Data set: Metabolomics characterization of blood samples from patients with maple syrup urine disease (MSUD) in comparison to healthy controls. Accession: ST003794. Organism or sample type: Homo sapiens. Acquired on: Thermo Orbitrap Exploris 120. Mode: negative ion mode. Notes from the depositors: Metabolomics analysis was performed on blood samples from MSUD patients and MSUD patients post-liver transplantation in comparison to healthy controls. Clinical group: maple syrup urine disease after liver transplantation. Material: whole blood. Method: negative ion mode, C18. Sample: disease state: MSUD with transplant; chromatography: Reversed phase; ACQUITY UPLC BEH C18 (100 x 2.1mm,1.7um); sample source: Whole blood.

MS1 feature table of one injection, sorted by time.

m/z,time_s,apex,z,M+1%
276.127,109,5.9e4,-,-
158.037,109,7.5e5,1,12
528.264,109,7.3e5,1,23
383.208,109,6.9e5,1,20
391.213,109,4.9e5,1,24
325.202,109,4.7e5,1,23
227.129,109,3.6e5,-,-
335.112,109,2.6e5,-,-
369.174,109,1.7e5,-,-
311.090,109,1.5e5,-,-
334.115,109,1.4e5,-,-
406.046,109,1.4e5,-,-
394.232,109,1.4e5,-,-
172.117,109,1.4e5,-,-
517.175,109,1.3e5,-,-
329.012,109,1.2e5,-,-
601.323,109,9.7e4,-,-
465.213,109,9.0e4,-,-
138.020,109,8.6e4,-,-
581.256,109,8.0e4,-,-
682.321,109,6.9e4,-,-
570.249,109,6.9e4,-,-
432.224,109,6.1e4,-,-
483.133,109,4.6e5,1,23
257.176,109,4.6e5,1,21
173.118,109,3.9e5,-,-
539.159,109,3.8e5,-,-
216.106,109,3.2e5,-,-
608.248,109,2.4e5,-,-
446.291,109,2.3e5,-,-
469.153,109,1.9e5,1,31
141.929,109,1.8e5,-,-
165.041,109,1.5e5,-,-
462.228,109,1.5e5,-,-
626.331,109,1.4e5,-,-
405.049,109,1.2e5,-,-
136.040,109,1.1e5,-,-
578.248,109,1.1e5,-,-
425.127,109,1.0e5,-,-
366.200,109,9.3e4,-,-
